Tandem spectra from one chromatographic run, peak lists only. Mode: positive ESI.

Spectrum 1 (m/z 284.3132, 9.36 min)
M/Z  Height
69.0758  355
70.0708  698
83.0908  535
84.0862  1626
85.1082  373
98.1031  541
210.8975  424
228.9084  836
266.2995  1632
284.3132  10000

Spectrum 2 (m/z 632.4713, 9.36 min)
M/Z  Height
99.0871  142
115.0831  138
117.0981  84
157.1326  530
215.1786  107
371.2618  83
429.3103  110
611.4466  82
630.1208  76
632.4710  10000

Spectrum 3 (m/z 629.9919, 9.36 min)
M/Z  Height
99.0865  2157
115.0820  2037
117.0994  1377
157.1325  10000
158.1351  1249
215.1787  1831
429.3071  1183
611.4473  1166
626.4761  1120
626.9726  1088

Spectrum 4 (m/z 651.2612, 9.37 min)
M/Z  Height
157.1333  267
337.1260  10000
338.1299  2230
339.1320  290

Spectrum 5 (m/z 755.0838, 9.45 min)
M/Z  Height
117.0977  10000
175.1430  8599
184.0836  6694
233.1881  5083
389.2727  7495
447.3177  7310
505.3617  6592
563.4089  6162
621.4516  5029
679.4963  4685

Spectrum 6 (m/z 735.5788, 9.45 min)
M/Z  Height
87.0494  4792
99.0862  3115
108.0920  7256
115.0821  5293
117.0975  10000
137.1150  2441
157.1311  5386
175.1429  8643
184.0844  2800
233.1883  4360

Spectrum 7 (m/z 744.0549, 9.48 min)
M/Z  Height
115.0760  6187
117.0918  10000
175.1338  8721
233.1768  4863
389.2520  6270
447.2952  6636
505.3355  6274
563.3791  5303
621.4198  4775
679.4624  4404

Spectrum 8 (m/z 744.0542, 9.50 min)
M/Z  Height
115.0759  8320
117.0917  8101
175.1341  5742
184.0743  4768
233.1765  3374
389.2543  5244
447.2944  6724
505.3366  5459
563.3784  4863
742.5000  10000

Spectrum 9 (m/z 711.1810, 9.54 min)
M/Z  Height
87.0452  2729
101.0603  3135
108.0860  5928
117.0910  7158
137.1079  3865
157.1230  3057
175.1342  6401
233.1744  3513
365.1353  10000
366.1408  7178

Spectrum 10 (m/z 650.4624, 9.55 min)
M/Z  Height
99.0809  499
115.0755  328
117.0913  275
157.1236  1951
158.1265  232
215.1651  382
337.1061  10000
338.1098  1805
371.2394  392
429.2857  346

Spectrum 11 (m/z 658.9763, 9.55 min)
M/Z  Height
99.0808  2181
115.0759  1827
157.1234  10000
215.1651  1865
264.2678  2356
282.2807  5830
300.2921  2825
638.6113  4617
639.6151  2155
655.9609  1664

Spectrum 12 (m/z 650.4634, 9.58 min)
M/Z  Height
99.0814  1305
115.0758  920
117.0908  572
157.1234  5601
215.1651  951
337.1068  10000
338.1099  1738
353.2322  595
371.2436  714
429.2832  836

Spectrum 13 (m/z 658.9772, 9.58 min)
M/Z  Height
99.0817  2386
115.0762  1328
157.1233  10000
158.1275  1445
215.1662  1995
282.2799  2803
300.2918  1453
371.2424  1449
429.2849  1197
638.6110  2006

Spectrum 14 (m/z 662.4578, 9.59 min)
M/Z  Height
99.0813  315
157.1234  1379
215.1659  308
371.2426  186
429.2817  199
640.4324  263
662.4585  10000

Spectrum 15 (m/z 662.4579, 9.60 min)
M/Z  Height
99.0811  329
157.1232  1048
158.1269  222
215.1663  240
371.2419  214
640.4309  219
662.4584  10000

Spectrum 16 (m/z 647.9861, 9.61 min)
M/Z  Height
99.0814  2625
115.0763  1628
117.0918  1131
157.1233  10000
215.1665  1235
337.1069  9229
338.1100  1266
353.2315  964
371.2412  1466
429.2846  1475

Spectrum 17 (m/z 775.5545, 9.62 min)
M/Z  Height
117.0918  10000
157.1237  3240
175.1341  8159
233.1767  5020
389.2527  4685
447.2954  6133
505.3383  4556
563.3799  4080
621.4218  3652
679.4619  3108

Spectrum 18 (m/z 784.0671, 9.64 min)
M/Z  Height
117.0917  8623
175.1341  7764
184.0745  10000
233.1767  5049
389.2531  4910
447.2960  6484
505.3377  6152
563.3795  5361
621.4206  6191
679.4640  4087

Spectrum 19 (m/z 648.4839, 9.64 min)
M/Z  Height
99.0812  1594
115.0760  909
117.0916  606
157.1236  5112
215.1661  907
295.1891  570
337.1068  10000
338.1109  1245
371.2422  768
429.2848  961

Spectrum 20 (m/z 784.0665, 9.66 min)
M/Z  Height
117.0918  9004
175.1337  7549
184.0739  10000
186.1259  5649
389.2523  6880
447.2943  8457
505.3368  6899
563.3792  7051
621.4199  6318
679.4636  5210

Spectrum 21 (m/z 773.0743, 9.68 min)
M/Z  Height
115.0759  6284
117.0913  10000
175.1337  8042
389.2520  6704
447.2947  8145
505.3355  7051
563.3773  5991
621.4198  6240
679.4603  5015
771.5189  6318

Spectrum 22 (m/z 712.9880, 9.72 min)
M/Z  Height
87.0442  962
108.0862  1475
115.0756  1214
117.0916  2195
137.1069  1177
157.1226  2123
175.1327  1531
233.1757  1327
447.2924  1438
712.9888  10000

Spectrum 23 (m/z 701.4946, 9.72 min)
M/Z  Height
87.0454  784
99.0806  1438
115.0752  1201
117.0905  2437
157.1232  4949
175.1340  1310
184.0734  10000
233.1744  867
365.1362  1748
699.4782  736

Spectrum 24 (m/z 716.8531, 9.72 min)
M/Z  Height
175.1335  3118
184.0734  5801
409.2672  4067
438.2906  3333
447.2935  4268
467.3121  4221
496.3334  3352
712.9907  4209
713.4882  10000
713.9908  4587

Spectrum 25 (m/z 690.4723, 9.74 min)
M/Z  Height
99.0806  258
115.0743  156
117.0925  216
157.1227  713
175.1328  123
215.1640  162
233.1746  96
371.2370  98
429.2864  111
690.4722  10000

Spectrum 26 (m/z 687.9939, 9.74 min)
M/Z  Height
99.0811  3022
117.0913  2478
157.1233  10000
175.1346  2155
215.1633  2915
371.2412  1477
429.2835  1614
684.4724  3125
684.9795  3081
685.4710  1626

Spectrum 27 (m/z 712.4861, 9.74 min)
M/Z  Height
108.0856  995
115.0755  656
117.0913  1605
137.1067  614
157.1226  1703
175.1330  1385
233.1750  811
389.2517  594
447.2922  673
712.4850  10000

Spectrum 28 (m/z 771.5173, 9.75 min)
M/Z  Height
87.0444  880
115.0752  787
117.0909  782
157.1230  519
175.1337  586
184.0731  952
389.2494  466
447.2931  488
505.3356  560
771.5173  10000

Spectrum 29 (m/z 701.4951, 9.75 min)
M/Z  Height
99.0806  1609
115.0753  1840
117.0906  2246
157.1227  4026
175.1339  1283
184.0736  10000
365.1357  1548
698.1309  742
698.4648  801
699.4745  826

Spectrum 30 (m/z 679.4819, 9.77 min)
M/Z  Height
99.0805  1730
115.0760  1035
157.1226  6968
215.1650  1113
337.1049  5029
338.1088  1071
365.1365  10000
366.1394  2163
371.2406  828
429.2813  1097

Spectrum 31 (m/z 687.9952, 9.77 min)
M/Z  Height
99.0809  2118
115.0756  1300
117.0912  1007
157.1228  10000
177.1200  1139
206.1396  1076
215.1649  2421
371.2427  1154
429.2816  1143
684.9704  983

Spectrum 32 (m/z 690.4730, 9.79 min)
M/Z  Height
99.0810  158
115.0756  85
157.1227  538
158.1258  79
177.1193  71
215.1653  102
371.2419  74
429.2823  85
669.4509  72
690.4734  10000

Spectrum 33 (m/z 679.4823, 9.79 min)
M/Z  Height
99.0808  2496
115.0757  1549
117.0912  1161
157.1227  10000
215.1644  1310
337.1050  4275
365.1364  8550
366.1401  2186
371.2407  1414
429.2827  1254

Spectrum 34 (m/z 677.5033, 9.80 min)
M/Z  Height
99.0805  2627
115.0759  1197
117.0908  1194
157.1230  10000
215.1650  1648
337.1045  3655
365.1359  8960
366.1389  1648
371.2402  1201
429.2830  1587

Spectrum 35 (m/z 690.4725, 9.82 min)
M/Z  Height
99.0805  173
115.0751  82
157.1226  547
158.1267  53
177.1179  59
206.1389  68
215.1645  122
371.2407  101
429.2808  84
690.4732  10000

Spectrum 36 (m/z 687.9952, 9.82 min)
M/Z  Height
99.0808  2847
115.0756  1302
117.0915  1249
157.1227  10000
158.1259  1013
177.1194  1407
206.1401  869
215.1648  2151
371.2405  1129
429.2824  1086

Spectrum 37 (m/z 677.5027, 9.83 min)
M/Z  Height
99.0809  2097
115.0758  1324
117.0915  1079
157.1226  9102
215.1645  1245
337.1057  4377
365.1363  10000
366.1383  1781
371.2403  1204
429.2833  1353

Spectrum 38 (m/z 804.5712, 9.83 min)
M/Z  Height
115.0753  4312
117.0911  10000
175.1332  9170
233.1757  5625
389.2515  5303
447.2935  6870
505.3340  5903
563.3759  5269
621.4183  4939
679.4593  4270

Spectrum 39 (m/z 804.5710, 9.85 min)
M/Z  Height
115.0755  4204
117.0911  10000
175.1332  8740
233.1751  4810
389.2512  6138
447.2941  7002
505.3351  6860
563.3753  5986
621.4186  5063
679.4600  4556

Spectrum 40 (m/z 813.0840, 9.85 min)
M/Z  Height
117.0914  10000
175.1332  9087
186.1244  5356
389.2509  7114
447.2934  7925
505.3333  8140
563.3767  7197
621.4180  7456
679.4612  6851
737.5007  5474

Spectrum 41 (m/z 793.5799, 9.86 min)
M/Z  Height
87.0445  3162
99.0805  2676
108.0860  6758
115.0753  4019
117.0912  10000
137.1073  2712
157.1229  3818
166.1284  1417
175.1331  8140
233.1747  4077

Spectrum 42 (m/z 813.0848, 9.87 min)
M/Z  Height
117.0912  10000
175.1332  9580
233.1750  5054
389.2516  7412
447.2934  9214
505.3344  9893
563.3767  8472
621.4187  9072
679.4609  7554
737.5024  6416

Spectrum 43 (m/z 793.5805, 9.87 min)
M/Z  Height
87.0445  4246
99.0810  2983
108.0863  6167
115.0758  4954
117.0913  10000
137.1068  2983
157.1231  4294
166.1280  1790
175.1333  8833
233.1751  4038

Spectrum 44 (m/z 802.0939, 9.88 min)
M/Z  Height
115.0757  5210
117.0913  10000
175.1331  8032
389.2510  6748
447.2929  6914
505.3348  6509
563.3766  6191
621.4184  5166
679.4609  4790
800.5397  6221

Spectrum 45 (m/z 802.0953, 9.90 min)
M/Z  Height
115.0753  5654
117.0914  8384
175.1331  6738
389.2518  5703
447.2937  7080
505.3358  5947
563.3773  6025
621.4188  5576
679.4614  4507
800.5394  10000

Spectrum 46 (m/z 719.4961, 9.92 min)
M/Z  Height
99.0809  543
117.0919  929
157.1224  1445
175.1339  691
409.2678  603
438.2895  571
467.3087  602
717.1471  631
717.4840  546
719.4951  10000

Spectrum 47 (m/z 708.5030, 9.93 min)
M/Z  Height
99.0808  748
108.0855  690
115.0758  652
117.0915  1034
157.1233  3042
175.1334  777
184.0740  2394
215.1638  609
365.1364  10000
366.1399  1971

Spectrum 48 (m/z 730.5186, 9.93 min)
M/Z  Height
99.0811  4670
108.0862  1965
115.0755  4441
117.0914  5273
157.1225  10000
175.1325  3821
184.0756  4109
215.1641  2340
233.1780  2065
371.2436  1775

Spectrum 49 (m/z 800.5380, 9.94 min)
M/Z  Height
115.0759  1360
117.0913  1995
157.1230  1298
175.1333  1510
389.2517  1252
447.2928  1212
505.3347  1249
563.3773  1155
621.4188  1204
800.5386  10000

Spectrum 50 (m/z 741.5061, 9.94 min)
M/Z  Height
99.0806  544
117.0913  526
157.1224  1225
175.1332  599
184.0744  828
409.2651  473
438.2910  430
601.5210  668
603.5359  720
741.5071  10000

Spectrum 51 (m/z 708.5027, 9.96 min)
M/Z  Height
99.0810  2478
115.0752  1360
117.0914  1533
157.1226  9014
184.0734  1890
215.1646  1737
365.1364  10000
366.1393  1798
371.2404  1260
429.2810  1158

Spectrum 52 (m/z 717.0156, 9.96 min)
M/Z  Height
99.0808  2275
115.0761  1531
117.0911  2186
157.1227  10000
175.1330  1259
177.1190  1058
206.1404  1069
215.1640  2148
233.1751  1226
371.2406  1370

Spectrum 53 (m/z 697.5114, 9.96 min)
M/Z  Height
99.0803  2871
115.0758  4727
117.0912  10000
157.1225  6689
158.1266  922
175.1335  5259
176.1381  795
233.1756  2323
264.2686  2175
282.2798  1018

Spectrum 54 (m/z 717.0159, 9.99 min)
M/Z  Height
99.0809  2419
115.0757  1676
117.0914  1716
157.1225  10000
177.1184  1203
206.1401  1423
215.1644  2363
233.1756  1417
371.2404  1169
429.2826  1362

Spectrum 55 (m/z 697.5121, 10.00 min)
M/Z  Height
81.0700  902
99.0810  3645
115.0759  3645
117.0910  10000
118.0960  814
157.1226  7056
158.1271  939
175.1331  6318
233.1734  1719
264.2696  735

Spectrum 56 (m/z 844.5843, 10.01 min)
M/Z  Height
117.0911  629
175.1334  574
186.1246  435
389.2515  396
447.2932  390
505.3348  433
563.3783  419
621.4184  375
679.4623  422
844.5841  10000

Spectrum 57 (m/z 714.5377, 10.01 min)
M/Z  Height
99.0811  2803
115.0763  1528
117.0913  1436
157.1230  10000
175.1339  1103
206.1395  1181
215.1652  2029
233.1755  1120
371.2430  1295
429.2824  1333

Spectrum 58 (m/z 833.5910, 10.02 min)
M/Z  Height
117.0914  10000
157.1225  3865
175.1337  7900
233.1753  5479
389.2515  4192
447.2928  5234
505.3355  4517
563.3775  4001
621.4174  3667
679.4600  3728

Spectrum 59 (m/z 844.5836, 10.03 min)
M/Z  Height
117.0912  667
175.1330  474
186.1244  411
389.2516  430
447.2926  486
505.3340  555
563.3768  487
621.4183  478
679.4599  455
844.5839  10000

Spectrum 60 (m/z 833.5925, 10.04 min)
M/Z  Height
115.0755  4338
117.0913  10000
175.1335  8540
233.1750  4866
389.2502  4541
447.2933  5146
505.3336  5146
563.3770  4243
621.4178  4402
679.4609  3979

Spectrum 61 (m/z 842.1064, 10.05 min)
M/Z  Height
117.0911  10000
175.1330  9829
186.1242  6616
389.2515  6294
447.2928  7944
505.3352  8081
563.3775  7031
621.4179  7471
679.4603  7012
737.5013  6211

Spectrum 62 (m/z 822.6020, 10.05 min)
M/Z  Height
87.0447  3113
99.0807  2722
108.0863  6836
115.0756  4473
117.0911  10000
137.1076  3320
157.1229  4341
175.1332  7964
233.1751  4363
291.2168  1230

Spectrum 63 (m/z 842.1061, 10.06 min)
M/Z  Height
117.0911  10000
175.1332  8018
233.1747  5610
389.2512  6001
447.2927  7534
505.3357  8052
563.3762  8569
621.4178  7744
679.4602  6748
737.5016  6123

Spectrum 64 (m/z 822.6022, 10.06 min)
M/Z  Height
87.0446  3967
99.0809  3027
108.0864  6724
115.0756  4783
117.0910  10000
137.1073  3000
157.1232  4219
166.1281  1628
175.1328  8584
233.1745  4473

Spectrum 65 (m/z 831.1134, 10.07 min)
M/Z  Height
117.0913  10000
175.1333  8135
233.1753  4663
389.2516  5396
447.2927  6118
505.3343  6411
563.3777  5889
621.4175  5293
679.4606  4709
829.5596  5508

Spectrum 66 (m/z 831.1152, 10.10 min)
M/Z  Height
117.0917  9150
175.1332  8447
233.1754  4888
389.2514  5151
447.2942  6543
505.3355  6050
563.3762  5879
621.4187  5396
679.4598  5249
829.5603  10000

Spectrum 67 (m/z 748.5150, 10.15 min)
M/Z  Height
99.0807  298
115.0749  232
157.1229  1304
215.1640  218
744.8447  1263
745.1813  2081
745.5138  1787
745.8491  1002
746.1875  468
748.5146  10000

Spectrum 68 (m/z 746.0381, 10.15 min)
M/Z  Height
99.0812  3002
115.0767  1958
117.0915  2364
157.1228  10000
175.1316  1794
215.1649  2560
233.1740  2027
467.3123  1774
496.3299  1521
737.5027  1931

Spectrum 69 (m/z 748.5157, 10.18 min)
M/Z  Height
99.0810  291
157.1229  1172
206.1411  207
215.1654  238
744.8465  760
745.1827  1133
745.5148  996
745.8513  498
746.1837  225
748.5154  10000

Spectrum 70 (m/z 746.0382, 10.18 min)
M/Z  Height
99.0806  2391
117.0911  1954
157.1225  10000
175.1327  1204
177.1197  1137
206.1404  1494
215.1646  2219
233.1748  1355
371.2411  1165
429.2807  1152

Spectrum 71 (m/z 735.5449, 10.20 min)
M/Z  Height
99.0807  2593
115.0758  1509
117.0910  1865
157.1231  10000
158.1259  1160
175.1340  1285
215.1642  1840
233.1757  1337
371.2418  1215
429.2827  1256

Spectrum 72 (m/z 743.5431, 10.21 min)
M/Z  Height
99.0811  2808
115.0758  1726
117.0915  2969
157.1226  10000
175.1335  2015
206.1405  1779
215.1643  2131
371.2411  1473
447.2905  1395
737.5011  1447

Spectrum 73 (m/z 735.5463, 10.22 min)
M/Z  Height
99.0810  3201
115.0757  1718
117.0913  2510
157.1227  10000
158.1261  1021
175.1333  1490
215.1649  1819
233.1764  1442
371.2416  1261
429.2831  1503

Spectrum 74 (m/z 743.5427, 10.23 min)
M/Z  Height
99.0807  2256
115.0758  1632
117.0909  2319
157.1230  10000
175.1334  1927
215.1642  2047
233.1756  1495
447.2927  1595
467.3054  1503
737.5042  1809

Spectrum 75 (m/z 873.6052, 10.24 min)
M/Z  Height
117.0915  715
175.1332  705
389.2511  492
447.2938  614
505.3351  526
563.3782  636
621.4191  624
679.4608  538
737.5034  543
873.6055  10000

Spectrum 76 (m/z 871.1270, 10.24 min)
M/Z  Height
117.0911  10000
175.1335  9209
186.1248  4888
233.1743  6021
389.2517  4766
447.2936  6592
505.3351  5103
563.3764  6709
621.4191  6616
679.4611  5166

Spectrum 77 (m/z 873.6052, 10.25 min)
M/Z  Height
117.0914  692
175.1328  576
389.2514  509
447.2929  640
505.3366  718
563.3781  626
621.4180  690
679.4615  718
737.5030  578
873.6048  10000

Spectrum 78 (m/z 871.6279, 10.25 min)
M/Z  Height
117.0915  10000
175.1335  9316
186.1253  5415
389.2526  6479
447.2942  7114
505.3343  7485
563.3784  7290
621.4193  7949
679.4596  6992
737.5048  7031

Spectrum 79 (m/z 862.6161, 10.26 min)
M/Z  Height
115.0755  4561
117.0915  10000
175.1334  7827
233.1752  5132
389.2514  3989
447.2947  5186
505.3352  4116
563.3772  3840
621.4187  4189
679.4600  3958

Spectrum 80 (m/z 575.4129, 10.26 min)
M/Z  Height
87.0435  5688
108.0868  8403
115.0740  4341
117.0907  10000
157.1240  8115
175.1339  8159
389.2507  4668
447.2969  6904
505.3339  4531
575.4161  4785

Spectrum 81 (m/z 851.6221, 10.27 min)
M/Z  Height
87.0445  3389
99.0807  2820
108.0865  6245
115.0757  4272
117.0912  10000
137.1068  2776
157.1234  4353
175.1336  8853
233.1755  5488
291.2172  1639

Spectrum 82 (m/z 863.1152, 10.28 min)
M/Z  Height
115.0756  4956
117.0915  10000
175.1335  7891
233.1757  5044
389.2513  5117
447.2939  5933
505.3340  5132
563.3781  4756
621.4190  4565
679.4614  5186

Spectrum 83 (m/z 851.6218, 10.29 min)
M/Z  Height
87.0447  3464
99.0812  2883
108.0861  5981
115.0756  4556
117.0911  10000
137.1075  3777
157.1230  4893
166.1283  2399
175.1333  9736
233.1754  5596

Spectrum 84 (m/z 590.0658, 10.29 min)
M/Z  Height
174.0724  1512
175.0718  591
203.0932  1005
232.1139  1296
249.0636  1349
307.1059  584
389.2512  607
447.2917  814
563.3757  675
590.0679  10000

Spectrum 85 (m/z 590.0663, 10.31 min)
M/Z  Height
117.0917  584
174.0733  1525
203.0944  1619
232.1149  1079
233.1117  605
249.0605  882
447.2956  903
505.3344  662
563.3782  683
590.0665  10000

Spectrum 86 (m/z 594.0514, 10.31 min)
M/Z  Height
174.0723  3735
203.0924  1853
209.0315  2104
232.1148  2023
249.0619  2739
307.1041  2100
505.3342  1882
590.3993  3293
590.7363  10000
591.0692  5278

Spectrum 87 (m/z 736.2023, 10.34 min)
M/Z  Height
117.0913  10000
157.1227  6025
175.1335  8682
380.2464  5698
389.2520  5425
438.2872  6797
447.2924  7725
467.3093  7578
496.3323  6353
505.3372  6479

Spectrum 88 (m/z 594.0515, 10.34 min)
M/Z  Height
174.0716  4187
203.0943  2690
209.0316  2416
232.1146  2800
249.0635  3845
307.1053  2590
563.3776  2371
590.4005  2219
590.7346  10000
591.0675  5444

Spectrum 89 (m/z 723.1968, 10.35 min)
M/Z  Height
87.0445  2993
99.0809  4099
108.0857  3423
115.0764  4900
117.0912  10000
157.1223  3298
175.1328  7695
233.1752  2605
721.0066  1895
721.4885  2123

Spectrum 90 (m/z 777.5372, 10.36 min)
M/Z  Height
99.0811  505
115.0757  234
117.0918  208
157.1228  1660
158.1252  213
177.1190  246
206.1391  383
215.1635  349
429.2818  201
777.5364  10000

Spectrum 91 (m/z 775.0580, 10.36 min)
M/Z  Height
99.0809  2395
115.0751  1713
117.0919  1942
157.1229  10000
158.1273  1371
175.1323  1289
177.1198  1625
206.1401  1333
215.1656  2284
233.1763  1124

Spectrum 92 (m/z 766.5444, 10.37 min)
M/Z  Height
99.0806  2378
115.0755  1122
117.0914  1732
157.1231  10000
158.1261  1240
175.1333  1157
215.1655  2017
233.1737  1136
371.2412  1122
429.2815  1023

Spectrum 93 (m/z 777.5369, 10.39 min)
M/Z  Height
99.0804  478
115.0756  307
117.0909  179
157.1226  1582
158.1259  169
177.1196  322
206.1402  277
215.1639  358
429.2825  242
777.5369  10000

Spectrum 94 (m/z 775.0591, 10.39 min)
M/Z  Height
99.0806  2402
115.0757  1396
117.0921  1229
157.1230  10000
158.1259  975
177.1194  1021
206.1408  1538
215.1645  2483
233.1763  1033
371.2411  1243

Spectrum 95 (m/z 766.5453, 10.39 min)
M/Z  Height
99.0808  2434
115.0754  1393
117.0909  1509
157.1230  10000
158.1265  1033
175.1339  1144
215.1652  2128
233.1748  1234
371.2382  931
429.2805  1190

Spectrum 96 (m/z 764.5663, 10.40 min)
M/Z  Height
99.0804  2136
115.0763  1003
117.0914  1401
157.1228  10000
158.1262  853
175.1327  1086
177.1193  863
215.1643  1399
371.2421  1083
429.2836  1136

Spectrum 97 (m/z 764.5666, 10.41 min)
M/Z  Height
99.0812  3025
115.0753  1455
117.0911  1447
157.1229  10000
158.1256  936
175.1324  1176
215.1649  2151
233.1754  864
371.2409  1490
429.2808  1017

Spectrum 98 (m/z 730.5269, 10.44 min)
M/Z  Height
87.0448  2986
99.0804  3850
108.0862  6353
115.0761  4580
117.0921  10000
137.1077  3638
157.1227  3677
166.1280  3237
175.1337  6943
233.1753  3755

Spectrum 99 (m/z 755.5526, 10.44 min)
M/Z  Height
99.0809  4365
115.0752  4392
117.0912  10000
157.1232  7710
175.1328  5376
215.1614  1130
233.1746  2869
447.2929  1277
563.3779  1158
621.4156  1283

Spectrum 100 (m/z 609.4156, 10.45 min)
M/Z  Height
117.0920  554
174.0724  1019
203.0935  963
232.1147  781
290.1567  414
389.2521  577
447.2918  504
505.3364  606
563.3774  512
609.4141  10000

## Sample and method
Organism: Homo sapiens
Instrument: maXis
Preparation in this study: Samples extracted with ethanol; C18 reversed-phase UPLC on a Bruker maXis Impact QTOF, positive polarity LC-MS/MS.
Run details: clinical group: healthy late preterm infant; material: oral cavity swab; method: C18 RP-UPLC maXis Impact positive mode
